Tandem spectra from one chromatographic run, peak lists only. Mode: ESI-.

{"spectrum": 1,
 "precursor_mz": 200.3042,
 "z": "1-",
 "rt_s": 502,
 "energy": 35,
 "peak_list": [[87.045, 22], [158.118, 35], [162.839, 1000], [164.836, 877], [165.836, 25]]}

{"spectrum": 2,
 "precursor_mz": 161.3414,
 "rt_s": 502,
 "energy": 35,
 "peak_list": [[57.034, 610], [59.014, 825], [59.073, 309], [65.971, 321], [71.014, 310], [73.029, 302], [99.045, 1000], [101.024, 323], [125.873, 331], [143.071, 295]]}

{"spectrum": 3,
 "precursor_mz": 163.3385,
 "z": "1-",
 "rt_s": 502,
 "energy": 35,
 "peak_list": [[85.055, 417], [111.010, 450], [118.992, 1000], [119.050, 688], [159.134, 470]]}

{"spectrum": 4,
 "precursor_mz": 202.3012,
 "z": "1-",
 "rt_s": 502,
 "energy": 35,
 "peak_list": [[73.012, 24], [164.836, 1000], [165.836, 24], [166.833, 320]]}

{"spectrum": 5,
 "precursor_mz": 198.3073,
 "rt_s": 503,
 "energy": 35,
 "peak_list": [[74.025, 23], [160.842, 364], [162.839, 1000], [163.839, 24]]}

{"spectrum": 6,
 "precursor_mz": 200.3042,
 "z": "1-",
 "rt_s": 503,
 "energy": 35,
 "peak_list": [[158.118, 36], [162.839, 1000], [164.836, 953], [165.836, 21]]}

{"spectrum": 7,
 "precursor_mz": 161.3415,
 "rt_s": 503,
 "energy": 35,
 "peak_list": [[57.034, 806], [59.014, 687], [63.011, 436], [99.045, 1000], [125.873, 829]]}

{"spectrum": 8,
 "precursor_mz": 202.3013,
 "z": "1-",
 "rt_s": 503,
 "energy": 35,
 "peak_list": [[73.011, 22], [164.836, 1000], [165.836, 20], [166.833, 344]]}

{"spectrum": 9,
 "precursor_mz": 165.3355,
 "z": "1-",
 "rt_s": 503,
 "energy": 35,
 "peak_list": [[59.014, 976], [71.014, 416], [72.037, 271], [89.024, 1000], [101.024, 537], [121.029, 715], [136.932, 909], [147.045, 439]]}

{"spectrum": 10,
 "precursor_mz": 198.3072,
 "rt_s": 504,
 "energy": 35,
 "peak_list": [[160.842, 385], [162.839, 1000]]}

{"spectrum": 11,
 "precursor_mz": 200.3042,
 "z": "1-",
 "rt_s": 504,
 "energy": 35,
 "peak_list": [[139.112, 22], [158.118, 40], [162.839, 1000], [164.836, 877]]}

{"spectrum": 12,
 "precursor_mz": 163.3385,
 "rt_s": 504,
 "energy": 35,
 "peak_list": [[58.996, 329], [62.009, 339], [78.918, 372], [118.992, 1000], [119.050, 438], [120.045, 795]]}

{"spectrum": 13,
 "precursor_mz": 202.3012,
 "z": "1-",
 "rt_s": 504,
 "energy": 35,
 "peak_list": [[164.836, 1000], [166.833, 303]]}

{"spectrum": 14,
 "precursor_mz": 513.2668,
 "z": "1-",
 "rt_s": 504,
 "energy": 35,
 "peak_list": [[56.919, 21], [74.024, 80], [96.960, 108], [432.311, 1000], [433.314, 268], [513.270, 138]]}

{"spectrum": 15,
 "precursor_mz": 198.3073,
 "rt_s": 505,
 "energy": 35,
 "peak_list": [[74.024, 23], [160.842, 384], [162.839, 1000]]}

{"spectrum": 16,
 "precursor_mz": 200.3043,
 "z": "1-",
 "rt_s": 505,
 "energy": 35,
 "peak_list": [[113.060, 20], [158.118, 45], [162.839, 1000], [163.839, 24], [164.836, 908]]}

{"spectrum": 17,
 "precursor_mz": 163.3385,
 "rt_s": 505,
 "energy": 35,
 "peak_list": [[72.955, 422], [99.084, 466], [118.992, 1000], [119.050, 853], [127.870, 578], [136.040, 427], [159.099, 543]]}

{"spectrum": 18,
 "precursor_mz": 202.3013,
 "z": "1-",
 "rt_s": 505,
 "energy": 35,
 "peak_list": [[73.012, 23], [164.836, 1000], [165.836, 26], [166.833, 280]]}

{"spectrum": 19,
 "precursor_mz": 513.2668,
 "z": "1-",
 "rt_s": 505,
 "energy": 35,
 "peak_list": [[56.919, 22], [74.024, 68], [96.960, 98], [432.311, 1000], [433.314, 278], [513.271, 147]]}

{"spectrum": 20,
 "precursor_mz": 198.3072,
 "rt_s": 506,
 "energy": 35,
 "peak_list": [[155.107, 21], [160.841, 350], [162.839, 1000]]}

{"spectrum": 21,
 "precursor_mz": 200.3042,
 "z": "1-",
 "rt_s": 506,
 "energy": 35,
 "peak_list": [[139.112, 22], [158.118, 30], [162.839, 1000], [164.836, 868]]}

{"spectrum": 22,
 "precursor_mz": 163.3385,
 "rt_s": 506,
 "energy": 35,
 "peak_list": [[77.933, 417], [118.992, 1000], [119.050, 565], [120.045, 663], [136.040, 462]]}

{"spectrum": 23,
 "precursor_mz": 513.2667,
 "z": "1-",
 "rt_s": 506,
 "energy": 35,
 "peak_list": [[56.919, 21], [74.024, 65], [96.960, 98], [432.310, 1000], [433.314, 252], [513.270, 140]]}

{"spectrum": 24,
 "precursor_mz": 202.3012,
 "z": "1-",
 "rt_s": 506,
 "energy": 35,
 "peak_list": [[164.836, 1000], [165.836, 22], [166.833, 273]]}

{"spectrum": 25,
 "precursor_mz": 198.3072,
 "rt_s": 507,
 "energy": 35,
 "peak_list": [[160.842, 350], [162.839, 1000], [163.839, 21]]}

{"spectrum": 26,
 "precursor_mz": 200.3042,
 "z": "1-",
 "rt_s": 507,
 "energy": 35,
 "peak_list": [[87.045, 32], [158.118, 38], [162.839, 1000], [164.836, 904]]}

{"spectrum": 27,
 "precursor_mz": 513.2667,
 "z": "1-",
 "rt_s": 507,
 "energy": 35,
 "peak_list": [[74.024, 79], [96.960, 100], [432.310, 1000], [433.314, 262], [513.271, 114]]}

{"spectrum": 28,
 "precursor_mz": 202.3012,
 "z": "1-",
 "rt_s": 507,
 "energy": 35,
 "peak_list": [[73.012, 24], [164.836, 1000], [165.836, 22], [166.833, 322]]}

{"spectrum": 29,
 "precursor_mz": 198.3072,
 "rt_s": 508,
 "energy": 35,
 "peak_list": [[74.024, 29], [160.842, 386], [162.839, 1000]]}

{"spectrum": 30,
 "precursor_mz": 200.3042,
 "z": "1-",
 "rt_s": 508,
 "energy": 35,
 "peak_list": [[87.045, 21], [158.118, 29], [162.839, 1000], [164.836, 882]]}

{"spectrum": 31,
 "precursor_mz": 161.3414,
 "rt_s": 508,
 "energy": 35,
 "peak_list": [[53.995, 388], [54.005, 338], [57.034, 641], [59.014, 1000], [73.029, 493], [99.045, 751], [109.027, 351]]}

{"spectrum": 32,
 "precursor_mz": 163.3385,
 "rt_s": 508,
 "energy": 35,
 "peak_list": [[59.014, 373], [102.091, 397], [118.992, 1000], [127.870, 364], [130.958, 295]]}

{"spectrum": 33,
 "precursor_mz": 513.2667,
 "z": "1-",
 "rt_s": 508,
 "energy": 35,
 "peak_list": [[56.919, 22], [74.024, 79], [96.960, 93], [432.311, 1000], [433.314, 266], [513.270, 124]]}

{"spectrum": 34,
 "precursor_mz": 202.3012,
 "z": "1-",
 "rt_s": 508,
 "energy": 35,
 "peak_list": [[73.012, 22], [164.836, 1000], [165.836, 22], [166.833, 318]]}

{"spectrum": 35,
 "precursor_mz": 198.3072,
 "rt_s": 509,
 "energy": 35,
 "peak_list": [[160.842, 366], [162.839, 1000]]}

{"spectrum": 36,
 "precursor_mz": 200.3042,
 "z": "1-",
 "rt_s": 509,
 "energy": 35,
 "peak_list": [[158.118, 34], [162.839, 1000], [164.836, 973], [165.836, 20]]}

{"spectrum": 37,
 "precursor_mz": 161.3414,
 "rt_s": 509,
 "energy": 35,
 "peak_list": [[59.014, 1000], [99.045, 643], [125.873, 711], [148.951, 424], [159.128, 461]]}

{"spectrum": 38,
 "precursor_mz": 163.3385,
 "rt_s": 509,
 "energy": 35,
 "peak_list": [[58.904, 478], [78.046, 476], [118.992, 1000], [120.045, 738], [127.870, 703]]}

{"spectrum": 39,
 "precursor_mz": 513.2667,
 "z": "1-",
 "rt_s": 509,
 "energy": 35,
 "peak_list": [[56.919, 21], [74.024, 66], [96.960, 113], [432.311, 1000], [433.314, 278], [513.270, 145]]}

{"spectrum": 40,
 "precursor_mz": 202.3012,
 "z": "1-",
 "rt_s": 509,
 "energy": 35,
 "peak_list": [[73.011, 20], [164.836, 1000], [166.833, 313]]}

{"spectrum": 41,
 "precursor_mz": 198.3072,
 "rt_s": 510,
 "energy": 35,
 "peak_list": [[74.024, 25], [160.842, 387], [162.839, 1000]]}

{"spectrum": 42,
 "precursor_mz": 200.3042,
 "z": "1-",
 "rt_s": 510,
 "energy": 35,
 "peak_list": [[162.839, 1000], [164.836, 881], [165.836, 20]]}

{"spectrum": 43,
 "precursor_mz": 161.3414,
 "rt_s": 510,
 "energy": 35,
 "peak_list": [[52.051, 305], [59.014, 650], [71.895, 263], [80.971, 252], [99.045, 1000], [101.024, 512], [125.873, 573], [140.131, 284]]}

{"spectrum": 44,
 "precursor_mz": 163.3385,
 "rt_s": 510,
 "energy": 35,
 "peak_list": [[118.992, 755], [120.045, 949], [127.869, 1000]]}

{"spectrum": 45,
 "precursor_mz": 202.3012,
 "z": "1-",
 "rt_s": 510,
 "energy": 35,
 "peak_list": [[73.011, 23], [164.836, 1000], [166.833, 327]]}

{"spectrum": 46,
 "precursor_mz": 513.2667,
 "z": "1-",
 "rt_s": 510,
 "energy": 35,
 "peak_list": [[74.024, 59], [96.960, 105], [432.311, 1000], [433.314, 269], [513.270, 123]]}

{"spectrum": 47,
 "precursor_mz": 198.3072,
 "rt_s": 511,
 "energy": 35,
 "peak_list": [[160.842, 356], [162.839, 1000]]}

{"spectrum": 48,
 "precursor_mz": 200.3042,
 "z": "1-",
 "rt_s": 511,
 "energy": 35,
 "peak_list": [[158.118, 32], [162.839, 1000], [163.839, 22], [164.836, 847]]}

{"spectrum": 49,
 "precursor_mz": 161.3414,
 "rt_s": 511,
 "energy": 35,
 "peak_list": [[57.034, 851], [59.014, 1000], [73.029, 479], [99.045, 980], [125.873, 576]]}

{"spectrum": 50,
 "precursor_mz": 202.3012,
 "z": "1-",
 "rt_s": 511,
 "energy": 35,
 "peak_list": [[73.012, 21], [164.836, 1000], [166.833, 309]]}

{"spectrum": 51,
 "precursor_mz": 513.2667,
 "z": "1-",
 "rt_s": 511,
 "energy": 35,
 "peak_list": [[74.024, 70], [96.960, 105], [432.311, 1000], [433.314, 250], [513.270, 133]]}

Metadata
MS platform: Thermo Orbitrap Exploris 480
Run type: pooled QC
Sample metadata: sample source: Solvent Mixture; material: Urine
Data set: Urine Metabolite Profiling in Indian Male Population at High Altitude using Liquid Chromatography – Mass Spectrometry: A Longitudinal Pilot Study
